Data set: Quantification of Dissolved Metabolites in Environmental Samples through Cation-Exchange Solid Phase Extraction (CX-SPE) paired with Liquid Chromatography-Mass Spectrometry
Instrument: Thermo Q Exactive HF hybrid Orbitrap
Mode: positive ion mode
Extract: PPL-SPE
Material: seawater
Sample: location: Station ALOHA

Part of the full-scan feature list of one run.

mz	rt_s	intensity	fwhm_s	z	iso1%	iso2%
371.327	339	2.2e4	20	-	-	-
167.082	339	1.9e4	15	-	-	-
261.160	339	1.8e4	7	-	-	-
209.154	340	3.3e4	277	-	-	-
410.182	340	2.5e4	126	-	-	-
282.170	340	1.9e4	8	-	-	-
312.144	340	1.8e4	8	-	-	-
370.234	340	1.6e4	8	-	-	-
506.205	341	2.3e4	70	-	-	-
312.040	341	1.8e4	11	-	-	-
355.102	341	1.8e4	18	-	-	-
126.078	342	3.6e4	42	-	-	-
372.961	342	3.3e4	149	-	-	-
237.123	342	2.3e4	17	-	-	-
298.176	342	2.1e4	40	-	-	-
354.336	342	2.0e4	24	-	-	-
82.053	342	1.9e4	30	-	-	-
216.124	342	1.9e4	9	-	-	-
102.055	342	1.7e4	19	-	-	-
164.107	342	1.7e4	9	-	-	-
680.480	343	3.2e4	179	-	-	-
369.101	343	2.8e4	11	-	-	-
156.102	343	2.6e4	30	-	-	-
207.124	343	2.5e4	34	-	-	-
288.144	343	2.4e4	17	-	-	-
388.196	343	2.3e4	13	-	-	-
85.040	343	2.2e4	25	-	-	-
318.155	343	1.8e4	23	-	-	-
251.223	343	1.8e4	22	-	-	-
223.108	343	1.8e4	10	-	-	-
227.559	343	1.7e4	18	-	-	-
95.024	344	1.3e5	724	-	-	-
721.507	344	7.4e4	285	-	-	-
161.096	344	2.5e4	86	-	-	-
403.234	344	2.4e4	8	-	-	-
213.196	344	2.0e4	10	-	-	-
178.986	344	1.9e4	4	-	-	-
136.076	345	2.0e4	19	-	-	-
493.326	345	1.9e4	15	-	-	-
708.512	345	1.8e4	7	-	-	-
439.211	346	2.5e4	65	-	-	-
131.082	346	2.0e4	15	-	-	-
398.265	346	1.9e4	21	-	-	-
244.191	347	9.3e4	316	-	-	-
354.051	347	2.2e4	5	-	-	-
198.112	347	2.1e4	21	-	-	-
251.985	347	1.6e4	8	-	-	-
182.081	347	3.4e4	270	-	-	-
234.185	347	2.4e4	42	-	-	-
358.234	347	2.1e4	16	-	-	-
238.144	347	2.0e4	20	-	-	-
124.039	347	1.9e4	11	-	-	-
207.018	348	5.1e4	207	-	-	-
313.143	348	2.6e4	52	-	-	-
289.139	348	2.5e4	28	-	-	-
214.180	348	2.2e4	18	-	-	-
192.102	348	2.1e4	9	-	-	-
119.086	348	2.1e4	10	-	-	-
247.129	348	2.0e4	25	-	-	-
178.086	348	2.0e4	8	-	-	-
261.160	348	1.8e4	9	-	-	-
180.113	348	1.7e4	8	-	-	-
392.191	348	1.6e4	6	-	-	-
243.149	349	2.9e4	183	-	-	-
283.165	349	2.7e4	21	-	-	-
145.076	349	2.4e4	61	-	-	-
100.087	349	2.0e4	13	-	-	-
141.139	349	1.9e4	15	-	-	-
135.044	349	1.7e4	8	-	-	-
280.154	349	1.7e4	8	-	-	-
193.002	350	3.3e4	345	-	-	-
198.076	350	2.5e4	40	-	-	-
89.060	350	2.1e4	17	-	-	-
367.244	350	2.1e4	24	-	-	-
65.027	351	6.1e4	390	-	-	-
302.138	351	2.4e4	14	-	-	-
204.124	351	2.1e4	17	-	-	-
245.113	351	2.0e4	10	-	-	-
178.108	352	1.9e4	6	-	-	-
309.145	353	1.9e4	9	-	-	-
164.067	353	1.9e4	6	-	-	-
505.120	353	1.8e4	11	-	-	-
216.095	353	1.7e4	8	-	-	-
217.107	354	2.0e4	50	-	-	-
126.077	355	3.0e4	5	-	-	-
244.118	355	1.8e4	10	-	-	-
247.166	356	2.5e4	17	-	-	-
358.234	356	2.5e4	6	-	-	-
506.040	356	2.4e4	7	-	-	-
258.243	356	2.2e4	14	-	-	-
279.159	356	2.0e4	5	-	-	-
82.049	356	1.9e4	12	-	-	-
61.048	356	1.9e4	20	-	-	-
154.050	356	1.9e4	8	-	-	-
352.321	356	1.8e4	8	-	-	-
411.260	357	3.0e4	112	-	-	-
254.139	357	2.8e4	28	-	-	-
484.058	357	2.8e4	111	-	-	-
257.165	357	2.0e4	23	-	-	-
213.160	357	1.9e4	23	-	-	-
121.076	357	1.6e4	20	-	-	-
227.212	358	9.8e4	313	-	-	-
358.162	358	2.5e4	10	-	-	-
299.160	358	2.4e4	57	-	-	-
82.945	358	1.9e4	25	-	-	-
182.190	359	2.0e4	8	-	-	-
355.102	359	1.8e4	11	-	-	-
257.150	360	9.2e4	328	-	-	-
290.269	360	7.2e4	399	-	-	-
245.150	360	3.0e4	50	-	-	-
255.207	360	2.6e4	23	-	-	-
150.128	360	2.3e4	25	-	-	-
137.071	360	2.0e4	39	-	-	-
289.176	360	1.9e4	8	-	-	-
167.082	360	1.8e4	8	-	-	-
112.062	361	6.4e4	12	-	-	-
277.199	361	4.8e4	260	-	-	-
120.056	361	2.7e4	27	-	-	-
371.327	361	2.4e4	37	-	-	-
421.233	361	2.2e4	7	-	-	-
137.082	361	2.2e4	25	-	-	-
136.076	361	2.1e4	36	-	-	-
119.061	361	2.1e4	7	-	-	-
493.327	361	2.1e4	13	-	-	-
410.374	361	2.0e4	10	-	-	-
302.138	361	2.0e4	6	-	-	-
663.453	362	2.4e4	54	-	-	-
216.095	363	1.8e4	9	-	-	-
211.169	363	1.7e4	7	-	-	-
200.134	363	1.4e5	25	1	12	-
126.077	363	3.6e4	7	-	-	-
353.207	363	3.5e4	304	-	-	-
331.201	363	2.7e4	57	-	-	-
286.201	363	2.3e4	12	-	-	-
283.165	363	2.2e4	30	-	-	-
106.066	363	2.2e4	12	-	-	-
102.055	363	2.0e4	8	-	-	-
220.169	363	2.0e4	19	-	-	-
198.112	363	2.0e4	15	-	-	-
135.044	363	1.9e4	7	-	-	-
251.985	363	1.9e4	22	-	-	-
228.215	363	1.8e4	19	-	-	-
169.097	363	1.8e4	16	-	-	-
97.084	364	1.3e5	26	-	-	-
336.326	364	4.6e4	262	-	-	-
312.276	364	4.6e4	312	-	-	-
98.091	364	3.8e4	27	-	-	-
229.199	364	3.0e4	257	-	-	-
439.211	364	2.7e4	7	-	-	-
196.108	364	2.6e4	24	-	-	-
288.144	364	2.3e4	66	-	-	-
144.927	364	2.2e4	27	-	-	-
344.228	364	2.0e4	5	-	-	-
278.139	365	2.2e4	11	-	-	-
139.073	365	2.2e4	19	-	-	-
178.986	365	1.8e4	7	-	-	-
182.118	365	1.7e4	7	-	-	-
286.249	366	4.4e4	164	-	-	-
316.176	366	2.0e4	17	-	-	-
312.041	366	1.6e4	10	-	-	-
100.087	367	2.2e4	14	-	-	-
245.079	368	2.7e4	132	-	-	-
318.300	368	2.4e4	74	-	-	-
150.091	368	2.1e4	33	-	-	-
144.081	368	2.1e4	16	-	-	-
89.060	368	2.1e4	7	-	-	-
245.113	368	2.1e4	8	-	-	-
267.134	368	2.0e4	15	-	-	-
506.040	368	2.0e4	10	-	-	-
131.082	368	1.9e4	17	-	-	-
250.107	368	1.8e4	13	-	-	-
388.254	368	1.8e4	9	-	-	-
158.118	369	2.5e4	61	-	-	-
324.077	369	2.4e4	25	-	-	-
95.050	369	2.0e4	33	-	-	-
194.129	369	2.0e4	28	-	-	-
406.057	369	1.8e4	22	-	-	-
268.118	369	1.7e4	8	-	-	-
197.128	370	3.2e4	42	-	-	-
253.118	370	1.7e4	11	-	-	-
371.229	371	2.7e4	94	-	-	-
207.124	371	2.2e4	14	-	-	-
126.077	372	3.7e4	14	-	-	-
143.118	372	3.6e4	58	-	-	-
211.296	372	2.7e4	73	-	-	-
354.051	372	2.4e4	18	-	-	-
82.053	372	1.9e4	12	-	-	-
125.090	373	6.6e4	364	-	-	-
281.113	373	1.6e4	8	-	-	-
119.086	374	1.8e4	11	-	-	-
145.076	375	2.1e4	42	-	-	-
167.082	375	2.0e4	8	-	-	-
354.336	375	1.6e4	8	-	-	-
246.243	376	4.7e4	326	-	-	-
180.160	376	2.5e4	22	-	-	-
196.097	376	2.5e4	78	-	-	-
151.073	376	2.4e4	18	-	-	-
240.142	376	2.2e4	58	-	-	-
388.196	376	2.2e4	33	-	-	-
109.102	376	2.2e4	80	-	-	-
197.092	376	2.1e4	14	-	-	-
238.108	376	2.0e4	14	-	-	-
182.190	376	1.9e4	11	-	-	-
406.222	376	1.8e4	16	-	-	-
316.176	376	1.6e4	7	-	-	-
311.123	376	1.6e4	8	-	-	-
410.374	377	1.9e4	26	-	-	-
61.068	377	1.7e4	6	-	-	-
343.295	378	7.0e4	110	-	-	-
145.097	378	2.3e4	17	-	-	-
126.055	378	2.2e4	30	-	-	-
493.327	378	2.0e4	7	-	-	-
124.112	378	1.7e4	6	-	-	-
152.107	378	1.6e4	8	-	-	-
170.118	379	2.7e4	167	-	-	-
212.899	379	2.6e4	39	-	-	-
372.186	379	2.3e4	8	-	-	-
140.071	379	2.3e4	58	-	-	-
176.092	379	2.1e4	12	-	-	-
355.102	379	1.9e4	17	-	-	-
315.157	379	1.9e4	12	-	-	-
204.124	379	1.7e4	5	-	-	-
108.045	379	1.7e4	8	-	-	-
151.033	380	2.4e4	45	-	-	-
195.027	380	1.1e5	26	-	-	-
244.264	380	2.7e4	93	-	-	-
214.143	380	2.2e4	27	-	-	-
293.150	380	2.0e4	9	-	-	-
385.197	380	1.9e4	16	-	-	-
309.145	380	1.8e4	15	-	-	-
127.050	380	1.8e4	19	-	-	-
148.112	380	1.7e4	8	-	-	-
227.557	380	1.6e4	9	-	-	-
162.103	381	3.5e4	288	-	-	-
164.107	381	2.5e4	25	-	-	-
227.175	381	2.2e4	6	-	-	-
178.086	382	2.8e4	43	-	-	-
370.186	383	2.8e4	68	-	-	-
202.108	383	2.3e4	37	-	-	-
145.986	383	2.2e4	30	-	-	-
155.087	383	2.0e4	31	-	-	-
153.066	383	1.8e4	10	-	-	-
320.186	383	1.8e4	13	-	-	-
428.192	383	1.7e4	10	-	-	-
89.060	383	1.7e4	8	-	-	-
298.186	384	4.8e4	36	-	-	-
218.139	384	3.8e4	27	-	-	-
78.956	384	2.3e4	25	-	-	-
254.139	384	2.3e4	21	-	-	-
169.097	384	2.2e4	14	-	-	-
177.113	384	2.1e4	39	-	-	-
297.192	384	1.9e4	9	-	-	-
100.087	384	1.9e4	24	-	-	-
168.065	385	2.4e4	39	-	-	-
234.185	385	2.2e4	30	-	-	-
267.134	385	2.2e4	17	-	-	-
141.066	385	2.0e4	6	-	-	-
398.265	385	1.9e4	8	-	-	-
91.095	386	2.6e4	108	-	-	-
245.113	386	2.4e4	41	-	-	-
358.234	386	1.8e4	10	-	-	-
121.076	386	1.6e4	18	-	-	-
119.086	388	1.9e4	10	-	-	-
85.040	388	1.8e4	11	-	-	-
207.124	389	2.5e4	11	-	-	-
188.092	389	2.4e4	21	-	-	-
161.096	389	2.4e4	51	-	-	-
180.113	389	2.0e4	25	-	-	-
238.108	389	1.9e4	28	-	-	-
316.175	389	1.8e4	8	-	-	-
505.120	390	2.2e4	13	-	-	-
167.082	390	1.9e4	9	-	-	-
302.244	391	5.5e4	110	-	-	-
336.147	391	3.7e4	192	-	-	-
416.214	391	2.7e4	101	-	-	-
198.112	391	2.1e4	13	-	-	-
400.197	391	1.9e4	10	-	-	-
466.991	391	1.8e4	8	-	-	-
392.191	391	1.6e4	8	-	-	-
222.149	392	2.1e4	12	-	-	-
141.114	392	2.0e4	6	-	-	-
420.121	393	1.0e5	282	-	-	-
323.218	393	2.9e4	25	-	-	-
318.155	393	2.4e4	39	-	-	-
278.139	393	2.4e4	25	-	-	-
540.535	393	2.0e4	25	-	-	-
453.190	393	1.8e4	11	-	-	-
302.138	394	2.2e4	28	-	-	-
181.109	394	1.9e4	5	-	-	-
131.082	394	1.8e4	10	-	-	-
358.234	394	1.8e4	11	-	-	-
148.097	394	1.7e4	9	-	-	-
185.165	395	8.2e4	33	-	-	-
380.173	395	5.3e4	76	-	-	-
224.100	395	2.5e4	32	-	-	-
211.108	395	2.2e4	76	-	-	-
170.129	395	1.9e4	10	-	-	-
279.134	395	1.7e4	10	-	-	-
126.077	396	3.2e4	9	-	-	-
236.128	396	2.4e4	52	-	-	-
251.985	396	2.1e4	5	-	-	-
449.338	397	2.7e4	53	-	-	-
176.092	397	2.3e4	14	-	-	-
280.154	397	2.1e4	29	-	-	-
96.058	397	1.8e4	29	-	-	-
182.118	397	1.8e4	23	-	-	-
309.145	397	1.7e4	7	-	-	-
506.205	398	3.3e4	94	-	-	-
212.164	398	2.7e4	80	-	-	-
261.160	398	2.5e4	32	-	-	-
167.082	398	2.4e4	10	-	-	-
68.050	398	2.4e4	19	-	-	-
120.056	398	2.1e4	13	-	-	-
283.165	398	1.9e4	10	-	-	-
197.092	398	1.9e4	17	-	-	-
89.060	398	1.6e4	7	-	-	-
264.160	399	5.1e4	36	-	-	-
394.189	399	3.8e4	67	-	-	-
156.102	399	3.4e4	25	-	-	-
240.123	399	1.9e4	16	-	-	-
245.150	399	1.8e4	12	-	-	-
130.061	399	1.8e4	8	-	-	-
335.159	399	1.7e4	14	-	-	-
289.176	399	1.7e4	22	-	-	-
155.087	400	2.5e4	17	-	-	-
298.176	400	2.4e4	53	-	-	-
146.118	400	2.0e4	12	-	-	-
506.225	400	1.9e4	10	-	-	-
178.986	400	1.9e4	16	-	-	-
127.062	400	1.6e4	9	-	-	-
142.086	401	5.8e4	154	-	-	-
126.077	401	4.1e4	12	-	-	-
211.296	401	2.8e4	25	-	-	-
212.899	401	2.5e4	25	-	-	-
227.175	401	2.4e4	29	-	-	-
406.056	401	1.9e4	14	-	-	-
216.066	401	1.9e4	13	-	-	-
324.077	401	1.7e4	8	-	-	-
280.176	402	8.7e4	38	-	-	-
254.139	402	2.1e4	29	-	-	-
412.196	402	2.1e4	6	-	-	-
153.066	402	1.9e4	9	-	-	-
372.961	403	2.4e4	20	-	-	-
421.049	403	2.0e4	8	-	-	-
113.060	403	1.9e4	16	-	-	-
144.927	403	1.9e4	12	-	-	-
493.327	403	1.8e4	16	-	-	-
183.113	403	1.6e4	4	-	-	-
524.216	404	2.2e4	28	-	-	-
158.118	404	1.9e4	15	-	-	-
225.123	405	2.6e4	89	-	-	-
400.197	405	2.1e4	14	-	-	-
194.129	405	1.9e4	12	-	-	-
474.145	406	2.8e4	14	-	-	-
181.109	407	2.0e4	9	-	-	-
265.118	407	1.9e4	6	-	-	-
155.081	407	1.7e4	8	-	-	-
356.228	408	8.4e4	25	-	-	-
253.110	408	4.0e4	25	-	-	-
226.211	408	2.8e4	121	-	-	-
386.181	408	2.4e4	36	-	-	-
406.204	408	2.2e4	34	-	-	-
179.118	408	1.9e4	8	-	-	-
140.071	408	1.9e4	5	-	-	-
131.082	408	1.9e4	10	-	-	-
196.133	408	1.8e4	8	-	-	-
124.040	408	1.7e4	13	-	-	-
108.081	408	1.6e4	6	-	-	-
266.174	409	2.1e4	16	-	-	-
284.149	409	2.1e4	6	-	-	-
176.092	409	2.1e4	8	-	-	-
137.071	409	2.0e4	13	-	-	-
227.555	409	1.9e4	20	-	-	-
145.076	410	2.1e4	18	-	-	-
253.118	410	2.0e4	22	-	-	-
136.076	410	1.9e4	12	-	-	-
185.129	410	1.8e4	17	-	-	-
395.216	411	3.8e4	25	-	-	-
183.077	411	3.3e4	20	-	-	-
410.374	411	2.3e4	17	-	-	-
325.139	411	2.2e4	12	-	-	-
222.149	411	1.9e4	8	-	-	-
126.077	412	3.9e4	6	-	-	-
418.291	412	2.6e4	27	-	-	-
388.196	412	2.2e4	27	-	-	-
120.081	412	2.0e4	24	-	-	-
311.160	413	2.7e4	23	-	-	-
366.211	413	2.3e4	15	-	-	-
256.155	413	2.3e4	34	-	-	-
216.095	413	2.3e4	10	-	-	-
225.123	413	2.2e4	11	-	-	-
326.160	413	2.2e4	10	-	-	-
311.123	413	1.9e4	11	-	-	-
394.234	413	1.6e4	4	-	-	-
199.181	413	9.9e4	43	-	-	-
396.168	413	3.9e4	103	-	-	-
60.082	413	3.1e4	18	-	-	-
145.097	413	2.3e4	29	-	-	-
130.061	413	2.2e4	6	-	-	-
198.185	413	2.1e4	18	-	-	-
